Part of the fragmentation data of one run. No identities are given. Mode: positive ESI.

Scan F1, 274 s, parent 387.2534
107.086 -- 7
145.101 -- 26
159.117 -- 9
161.133 -- 11
175.112 -- 6
195.117 -- 9
197.132 -- 8
209.133 -- 14
211.149 -- 8
243.139 -- 11
245.153 -- 6
293.190 -- 8
305.227 -- 19
323.237 -- 97
333.220 -- 29
341.247 -- 70
351.087 -- 4
351.232 -- 77
369.094 -- 11
369.242 -- 84
387.253 -- 100

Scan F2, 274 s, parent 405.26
145.101 -- 8
161.132 -- 4
175.111 -- 4
209.133 -- 4
229.159 -- 6
243.137 -- 4
305.226 -- 10
323.236 -- 48
333.221 -- 17
341.247 -- 46
351.231 -- 43
369.242 -- 68
387.253 -- 100

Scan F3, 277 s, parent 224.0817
179.060 -- 7
207.055 -- 78
224.082 -- 100

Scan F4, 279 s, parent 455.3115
141.063 -- 21
407.290 -- 14
419.290 -- 5
437.301 -- 100
455.312 -- 82

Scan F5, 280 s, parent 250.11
182.049 -- 66
194.049 -- 15
250.112 -- 100

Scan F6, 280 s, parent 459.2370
89.060 -- 5
95.050 -- 24
133.086 -- 4
293.189 -- 4
305.176 -- 6
321.184 -- 6
335.199 -- 7
337.179 -- 7
339.196 -- 12
353.211 -- 7
355.190 -- 9
363.196 -- 11
381.206 -- 42
399.216 -- 82
405.206 -- 8
423.216 -- 9
441.227 -- 11
459.237 -- 100

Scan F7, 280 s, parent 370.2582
293.211 -- 5
324.080 -- 6
324.253 -- 9
334.237 -- 100
352.248 -- 55
370.259 -- 15

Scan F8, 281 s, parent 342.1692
79.055 -- 1
87.045 -- 1
93.070 -- 1
95.086 -- 1
103.039 -- 1
107.086 -- 1
133.086 -- 1
146.147 -- 1
159.067 -- 3
162.055 -- 2
170.059 -- 1
171.068 -- 1
172.075 -- 8
174.055 -- 1
183.068 -- 3
184.075 -- 9
185.084 -- 4
186.055 -- 1
186.091 -- 1
187.062 -- 1
188.071 -- 4
196.076 -- 4
200.071 -- 13
202.086 -- 1
211.085 -- 1
212.070 -- 7
214.086 -- 1
216.066 -- 12
218.080 -- 5
230.081 -- 11
238.085 -- 2
246.076 -- 1
296.162 -- 1
324.159 -- 18
324.217 -- 1
342.169 -- 100

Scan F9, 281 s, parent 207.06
179.060 -- 100
197.071 -- 20

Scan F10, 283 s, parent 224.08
155.974 -- 4
179.060 -- 7
200.972 -- 7
207.055 -- 84
224.082 -- 100

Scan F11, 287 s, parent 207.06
179.060 -- 100
197.071 -- 18

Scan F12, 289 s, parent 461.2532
81.034 -- 4
95.050 -- 25
99.044 -- 6
103.039 -- 6
161.096 -- 5
173.096 -- 6
185.096 -- 6
191.143 -- 4
209.154 -- 6
211.112 -- 6
223.111 -- 5
229.086 -- 6
237.127 -- 6
239.142 -- 4
251.143 -- 5
257.117 -- 6
265.122 -- 6
279.138 -- 6
283.133 -- 12
297.149 -- 6
305.153 -- 8
319.169 -- 5
323.164 -- 4
347.164 -- 11
349.179 -- 8
351.159 -- 6
361.216 -- 19
363.232 -- 5
365.174 -- 9
371.200 -- 7
379.227 -- 20
389.211 -- 58
407.221 -- 100
425.231 -- 44
443.242 -- 51
461.253 -- 89

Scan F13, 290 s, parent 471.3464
95.086 -- 9
109.101 -- 10
119.086 -- 5
121.101 -- 5
133.101 -- 4
147.117 -- 5
149.133 -- 6
161.132 -- 6
163.148 -- 8
175.148 -- 8
177.164 -- 15
187.148 -- 10
189.164 -- 100
191.179 -- 7
193.158 -- 5
199.148 -- 4
201.164 -- 13
203.179 -- 20
205.158 -- 12
207.174 -- 19
215.179 -- 7
219.174 -- 13
221.190 -- 7
233.154 -- 7
233.189 -- 4
395.330 -- 12
407.331 -- 14
423.325 -- 9
425.342 -- 12
435.326 -- 7
441.336 -- 28
453.336 -- 23
471.351 -- 17

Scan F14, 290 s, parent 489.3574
161.133 -- 5
173.133 -- 4
175.148 -- 4
177.164 -- 19
189.164 -- 100
201.164 -- 6
203.179 -- 7
205.159 -- 10
207.174 -- 43
215.180 -- 5
219.174 -- 6
395.331 -- 7
407.330 -- 12
423.325 -- 4
425.342 -- 5
435.327 -- 9
441.336 -- 14
453.337 -- 28
471.348 -- 8
489.356 -- 9

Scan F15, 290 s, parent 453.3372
93.070 -- 6
95.086 -- 16
105.070 -- 6
107.086 -- 9
109.101 -- 21
119.086 -- 9
121.101 -- 11
133.101 -- 7
145.101 -- 10
147.117 -- 9
159.117 -- 7
161.132 -- 11
163.148 -- 7
173.133 -- 9
175.148 -- 15
177.164 -- 12
187.148 -- 14
189.164 -- 25
193.159 -- 6
199.148 -- 7
201.164 -- 33
203.179 -- 47
205.158 -- 17
215.179 -- 24
219.139 -- 6
219.173 -- 7
229.195 -- 7
233.153 -- 7
243.210 -- 7
299.236 -- 7
389.320 -- 6
407.331 -- 43
423.325 -- 11
425.342 -- 7
435.328 -- 18
453.337 -- 100

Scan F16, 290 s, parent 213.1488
79.055 -- 5
81.070 -- 21
83.086 -- 44
84.045 -- 14
85.048 -- 10
85.065 -- 6
86.097 -- 20
88.076 -- 5
93.070 -- 34
95.086 -- 28
97.065 -- 18
107.086 -- 26
109.101 -- 26
110.072 -- 12
111.081 -- 28
121.101 -- 23
135.116 -- 6
149.132 -- 100
153.127 -- 6
167.143 -- 45
171.011 -- 5
195.138 -- 10

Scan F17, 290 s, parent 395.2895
87.092 -- 30
245.189 -- 6
247.205 -- 4
330.242 -- 21
359.269 -- 50
360.253 -- 8
377.279 -- 100
395.289 -- 99

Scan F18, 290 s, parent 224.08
141.959 -- 4
155.975 -- 5
159.969 -- 7
179.060 -- 6
200.972 -- 9
207.055 -- 93
224.082 -- 100

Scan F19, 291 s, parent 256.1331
95.086 -- 1
159.068 -- 2
162.055 -- 1
172.076 -- 2
174.055 -- 1
175.063 -- 1
183.067 -- 1
184.076 -- 16
185.083 -- 14
186.055 -- 1
188.071 -- 1
196.075 -- 1
198.091 -- 4
199.099 -- 3
200.070 -- 1
202.086 -- 1
217.073 -- 2
224.107 -- 1
228.138 -- 1
238.122 -- 1
256.133 -- 100

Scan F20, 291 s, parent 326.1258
210.079 -- 2
211.087 -- 4
264.156 -- 1
285.078 -- 2
290.211 -- 14
303.089 -- 5
308.169 -- 3
308.222 -- 25
311.102 -- 5
326.126 -- 100

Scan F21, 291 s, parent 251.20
79.055 -- 5
81.070 -- 26
83.086 -- 4
85.065 -- 36
91.055 -- 5
93.070 -- 9
95.086 -- 25
97.102 -- 11
107.086 -- 11
109.101 -- 32
121.101 -- 12
123.117 -- 18
125.096 -- 22
131.086 -- 4
133.101 -- 23
135.081 -- 3
135.117 -- 12
137.096 -- 4
137.132 -- 4
147.117 -- 3
149.096 -- 4
149.132 -- 10
151.112 -- 5
153.127 -- 3
159.117 -- 5
163.112 -- 3
167.143 -- 4
173.132 -- 3
177.127 -- 4
181.122 -- 3
191.179 -- 4
195.138 -- 4
205.195 -- 7
215.179 -- 10
233.190 -- 19
251.200 -- 100

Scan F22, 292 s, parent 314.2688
86.097 -- 11
100.112 -- 38
128.143 -- 100
132.102 -- 19
147.117 -- 4
165.127 -- 4
168.138 -- 7
186.149 -- 41
250.216 -- 6
296.223 -- 10
314.269 -- 42

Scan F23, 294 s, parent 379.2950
245.190 -- 5
273.185 -- 7
290.211 -- 7
344.258 -- 28
361.284 -- 100
379.295 -- 75

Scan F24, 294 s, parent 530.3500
89.060 -- 8
133.086 -- 9
143.107 -- 100
513.326 -- 11
530.353 -- 10

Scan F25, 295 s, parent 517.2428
81.034 -- 14
95.050 -- 47
135.117 -- 14
173.096 -- 18
177.091 -- 18
185.096 -- 58
187.112 -- 16
199.112 -- 34
201.128 -- 20
203.107 -- 13
215.106 -- 15
223.112 -- 19
229.123 -- 14
231.101 -- 18
237.127 -- 23
245.117 -- 95
249.109 -- 30
283.132 -- 25
297.148 -- 20
333.184 -- 31
335.163 -- 13
337.180 -- 16
351.195 -- 56
361.179 -- 33
369.206 -- 16
375.195 -- 35
379.191 -- 64
393.206 -- 29
397.201 -- 73
403.190 -- 35
415.211 -- 45
421.200 -- 64
439.211 -- 100
457.222 -- 41
499.232 -- 14
517.242 -- 73

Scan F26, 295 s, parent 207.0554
147.116 -- 4
161.132 -- 4
179.060 -- 100
189.163 -- 5
197.071 -- 23
207.055 -- 77

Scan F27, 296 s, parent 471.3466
81.070 -- 7
89.060 -- 10
95.086 -- 9
107.086 -- 7
109.101 -- 13
121.102 -- 7
133.086 -- 5
147.117 -- 7
161.132 -- 7
163.148 -- 8
173.132 -- 8
175.148 -- 10
177.164 -- 19
187.148 -- 13
189.164 -- 100
191.179 -- 7
193.158 -- 8
201.164 -- 13
203.179 -- 23
205.158 -- 10
207.174 -- 19
219.173 -- 12
221.190 -- 8
233.153 -- 9
285.217 -- 10
395.330 -- 9
407.330 -- 10
423.327 -- 6
425.341 -- 11
441.337 -- 25
453.340 -- 22

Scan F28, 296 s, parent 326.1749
83.086 -- 1
99.044 -- 1
128.144 -- 1
149.096 -- 1
158.060 -- 1
159.068 -- 4
160.075 -- 2
162.055 -- 1
172.076 -- 4
183.068 -- 4
184.076 -- 12
185.083 -- 10
186.055 -- 1
186.091 -- 1
188.071 -- 2
196.076 -- 2
198.091 -- 3
200.070 -- 2
202.086 -- 1
210.092 -- 1
211.101 -- 1
214.086 -- 1
216.102 -- 3
217.073 -- 1
222.091 -- 3
224.107 -- 1
238.087 -- 1
239.094 -- 1
280.168 -- 1
290.154 -- 1
290.210 -- 1
308.164 -- 14
308.221 -- 4
308.258 -- 1
326.175 -- 100

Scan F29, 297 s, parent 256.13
95.086 -- 1
156.081 -- 1
159.068 -- 2
160.075 -- 1
162.055 -- 1
172.076 -- 2
174.055 -- 1
183.068 -- 1
184.076 -- 14
185.083 -- 13
186.055 -- 1
188.071 -- 2
196.076 -- 2
198.091 -- 4
199.099 -- 2
210.091 -- 1
217.073 -- 1
224.107 -- 1
228.138 -- 1
238.122 -- 1
256.133 -- 100

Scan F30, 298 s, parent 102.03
79.018 -- 100
88.024 -- 60

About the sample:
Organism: Homo sapiens
Instrument: Q Exactive
This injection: material: feces; method: Q Exactive
Project: AMG SeedGrant
Repository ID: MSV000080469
